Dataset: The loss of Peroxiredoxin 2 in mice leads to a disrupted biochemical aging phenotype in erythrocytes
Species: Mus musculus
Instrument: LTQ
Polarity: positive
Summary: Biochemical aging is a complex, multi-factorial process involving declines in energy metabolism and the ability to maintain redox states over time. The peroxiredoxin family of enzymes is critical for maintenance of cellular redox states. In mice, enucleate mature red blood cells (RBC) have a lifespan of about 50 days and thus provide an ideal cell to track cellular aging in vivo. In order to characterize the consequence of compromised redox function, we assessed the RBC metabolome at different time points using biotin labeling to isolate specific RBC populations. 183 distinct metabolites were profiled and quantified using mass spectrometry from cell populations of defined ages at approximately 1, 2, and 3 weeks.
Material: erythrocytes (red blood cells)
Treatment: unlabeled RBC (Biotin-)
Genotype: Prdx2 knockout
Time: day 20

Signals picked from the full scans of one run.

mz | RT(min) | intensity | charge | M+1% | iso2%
808.5 | 5.88 | 2.4e5 | - | - | -
498.2 | 5.90 | 2.4e5 | 1 | 33 | 9
799.8 | 5.90 | 2.3e5 | 1 | 44 | -
802.4 | 5.90 | 2.2e5 | - | - | -
405.5 | 5.90 | 1.2e5 | - | - | -
422.1 | 5.90 | 1.0e5 | 1 | 21 | -
797.4 | 5.91 | 3.4e6 | 1 | 34 | -
391.1 | 5.91 | 3.3e6 | 1 | 23 | 5
803.0 | 5.91 | 1.0e6 | 1 | 57 | 14
449.9 | 5.91 | 7.8e5 | 1 | 29 | 7
407.4 | 5.91 | 6.9e5 | - | - | -
413.3 | 5.91 | 6.0e5 | 1 | 27 | 6
801.6 | 5.91 | 1.4e5 | - | - | -
449.2 | 5.91 | 1.3e5 | - | - | -
796.7 | 5.91 | 9.8e5 | - | - | -
766.3 | 5.93 | 8.0e5 | 1 | 45 | 29
758.5 | 5.95 | 1.6e6 | 1 | 47 | -
780.5 | 5.96 | 3.3e5 | 1 | 48 | -
181.0 | 5.97 | 1.1e5 | - | - | -
384.2 | 5.97 | 9.7e4 | - | - | -
417.4 | 5.99 | 1.3e6 | - | - | -
426.1 | 5.99 | 1.0e5 | - | - | -
410.4 | 5.99 | 1.0e6 | - | - | -
801.9 | 5.99 | 4.4e5 | - | - | -
760.5 | 5.99 | 2.3e5 | - | - | -
716.4 | 5.99 | 1.1e5 | - | - | -
701.4 | 5.99 | 1.0e5 | 1 | 35 | 15
811.0 | 6.00 | 1.0e7 | 1 | 46 | 15
807.7 | 6.00 | 5.2e6 | 1 | 11 | -
453.9 | 6.00 | 1.1e6 | 1 | 28 | 4
409.5 | 6.00 | 5.0e5 | - | - | -
412.9 | 6.00 | 3.6e5 | - | - | -
794.3 | 6.00 | 1.1e5 | 1 | 68 | -
395.1 | 6.01 | 2.8e7 | 1 | 27 | 4
827.0 | 6.01 | 3.1e5 | 1 | 41 | -
800.7 | 6.01 | 1.9e5 | - | - | -
799.4 | 6.01 | 1.0e5 | - | - | -
805.4 | 6.02 | 4.9e7 | - | - | -
803.5 | 6.02 | 2.9e6 | - | - | -
792.3 | 6.02 | 1.1e5 | - | - | -
762.5 | 6.02 | 2.7e6 | 1 | 44 | 12
784.5 | 6.02 | 3.9e5 | 1 | 69 | -
802.4 | 6.02 | 2.9e5 | - | - | -
748.3 | 6.02 | 2.0e5 | 1 | 57 | -
453.1 | 6.02 | 1.4e5 | - | - | -
796.5 | 6.02 | 1.3e5 | - | - | -
411.2 | 6.03 | 3.5e6 | - | - | -
418.4 | 6.03 | 2.5e5 | - | - | -
825.5 | 6.03 | 2.0e5 | - | - | -
495.4 | 6.03 | 1.0e5 | - | - | -
160.9 | 6.06 | 1.6e5 | - | - | -
786.5 | 6.08 | 8.3e5 | 1 | 53 | -
102.2 | 6.10 | 3.9e5 | - | - | -
409.0 | 6.10 | 5.6e5 | 1 | 36 | -
208.7 | 6.10 | 2.3e5 | - | - | -
812.1 | 6.11 | 2.6e5 | - | - | -
826.0 | 6.11 | 2.2e5 | - | - | -
826.8 | 6.11 | 1.9e5 | 1 | 58 | -
824.4 | 6.11 | 1.3e5 | - | - | -
426.0 | 6.11 | 1.3e5 | - | - | -
433.4 | 6.11 | 1.0e5 | 1 | 39 | -
431.3 | 6.11 | 1.0e5 | - | - | -
204.2 | 6.12 | 1.5e5 | - | - | -
206.0 | 6.12 | 1.4e5 | - | - | -
174.9 | 6.12 | 4.9e5 | - | - | -
177.0 | 6.13 | 3.4e5 | - | - | -
206.7 | 6.14 | 2.1e5 | - | - | -
186.9 | 6.14 | 1.1e5 | - | - | -
200.8 | 6.14 | 1.6e5 | - | - | -
207.9 | 6.14 | 1.1e5 | - | - | -
172.9 | 6.15 | 8.2e5 | - | - | -
805.5 | 6.15 | 2.5e5 | - | - | -
176.0 | 6.15 | 1.2e5 | - | - | -
328.8 | 6.15 | 9.7e4 | - | - | -
204.7 | 6.16 | 4.4e5 | - | - | -
484.1 | 6.16 | 1.8e5 | 1 | 28 | -
483.7 | 6.16 | 2.0e5 | - | - | -
788.5 | 6.17 | 6.4e5 | 1 | 48 | 15
810.8 | 6.17 | 4.7e5 | 1 | 49 | 15
826.3 | 6.17 | 3.0e5 | - | - | -
824.9 | 6.17 | 1.8e5 | - | - | -
828.1 | 6.17 | 1.8e5 | - | - | -
433.3 | 6.17 | 1.1e5 | - | - | -
412.6 | 6.18 | 1.3e5 | - | - | -
174.2 | 6.18 | 1.1e5 | - | - | -
411.1 | 6.18 | 2.0e5 | - | - | -
811.8 | 6.18 | 1.6e5 | 1 | 45 | 17
302.6 | 6.18 | 9.4e4 | - | - | -
148.9 | 6.19 | 7.6e5 | - | - | -
180.1 | 6.19 | 3.1e5 | - | - | -
355.2 | 6.19 | 2.0e5 | - | - | -
180.7 | 6.20 | 1.4e6 | - | - | -
806.2 | 6.20 | 1.7e5 | - | - | -
841.0 | 6.20 | 1.1e5 | - | - | -
823.9 | 6.20 | 9.9e4 | - | - | -
839.8 | 6.20 | 9.4e4 | - | - | -
194.8 | 6.22 | 4.0e5 | - | - | -
394.5 | 6.22 | 2.3e5 | - | - | -
666.2 | 6.22 | 1.3e5 | 1 | 46 | 22
784.5 | 6.23 | 1.9e5 | 1 | 66 | -
155.1 | 6.23 | 1.1e5 | - | - | -
724.3 | 6.23 | 1.0e5 | - | - | -
833.3 | 6.23 | 1.0e5 | - | - | -
423.0 | 6.24 | 4.0e5 | 1 | 28 | -
811.4 | 6.24 | 1.3e5 | - | - | -
826.6 | 6.24 | 3.6e5 | 1 | 34 | -
829.4 | 6.24 | 2.6e5 | - | - | -
417.3 | 6.24 | 2.3e5 | - | - | -
433.4 | 6.24 | 1.4e5 | - | - | -
825.8 | 6.24 | 1.1e5 | - | - | -
834.5 | 6.24 | 9.9e4 | - | - | -
835.4 | 6.24 | 9.5e4 | 1 | 71 | -
811.0 | 6.25 | 4.3e5 | 1 | 38 | 19
435.2 | 6.25 | 2.8e5 | - | - | -
853.2 | 6.25 | 2.7e5 | - | - | -
859.1 | 6.25 | 1.2e5 | 1 | 59 | -
825.4 | 6.25 | 1.2e5 | - | - | -
434.3 | 6.25 | 1.1e5 | - | - | -
746.4 | 6.25 | 9.3e4 | - | - | -
419.0 | 6.26 | 1.6e6 | 1 | 30 | 8
354.2 | 6.26 | 8.4e5 | - | - | -
853.6 | 6.26 | 3.7e5 | 1 | 39 | 27
435.9 | 6.26 | 3.3e5 | - | - | -
806.6 | 6.26 | 2.1e5 | 1 | 49 | -
441.3 | 6.26 | 1.3e5 | 1 | 36 | -
858.5 | 6.26 | 1.2e5 | - | - | -
854.0 | 6.26 | 2.7e5 | 1 | 54 | -
391.0 | 6.26 | 1.5e5 | - | - | -
164.9 | 6.27 | 5.1e5 | 1 | 20 | -
196.8 | 6.27 | 2.7e5 | - | - | -
828.7 | 6.27 | 2.2e5 | - | - | -
830.6 | 6.27 | 1.7e5 | - | - | -
101.2 | 6.27 | 1.0e5 | - | - | -
805.7 | 6.29 | 1.5e5 | - | - | -
453.9 | 6.29 | 9.8e4 | - | - | -
204.2 | 6.30 | 1.7e5 | - | - | -
198.8 | 6.30 | 3.9e5 | - | - | -
246.1 | 6.30 | 1.1e5 | 1 | 25 | -
394.5 | 6.31 | 2.2e5 | - | - | -
167.0 | 6.31 | 1.5e5 | - | - | -
324.3 | 6.36 | 1.2e5 | - | - | -
185.1 | 6.36 | 1.0e5 | - | - | -
198.0 | 6.37 | 1.6e5 | - | - | -
336.8 | 6.37 | 1.2e5 | - | - | -
164.0 | 6.39 | 2.0e5 | - | - | -
151.1 | 6.40 | 2.6e5 | - | - | -
135.1 | 6.40 | 1.9e5 | - | - | -
150.1 | 6.40 | 1.2e5 | - | - | -
168.1 | 6.40 | 1.1e5 | - | - | -
195.8 | 6.40 | 1.0e6 | - | - | -
169.1 | 6.40 | 1.2e5 | - | - | -
152.1 | 6.41 | 1.0e5 | - | - | -
193.9 | 6.45 | 9.4e4 | - | - | -
411.5 | 6.46 | 9.3e4 | - | - | -
209.8 | 6.52 | 1.8e5 | - | - | -
195.2 | 6.60 | 1.3e5 | - | - | -
182.0 | 6.61 | 1.2e5 | - | - | -
148.1 | 6.67 | 1.6e5 | - | - | -
147.1 | 6.67 | 1.0e5 | - | - | -
148.1 | 6.75 | 1.4e5 | - | - | -
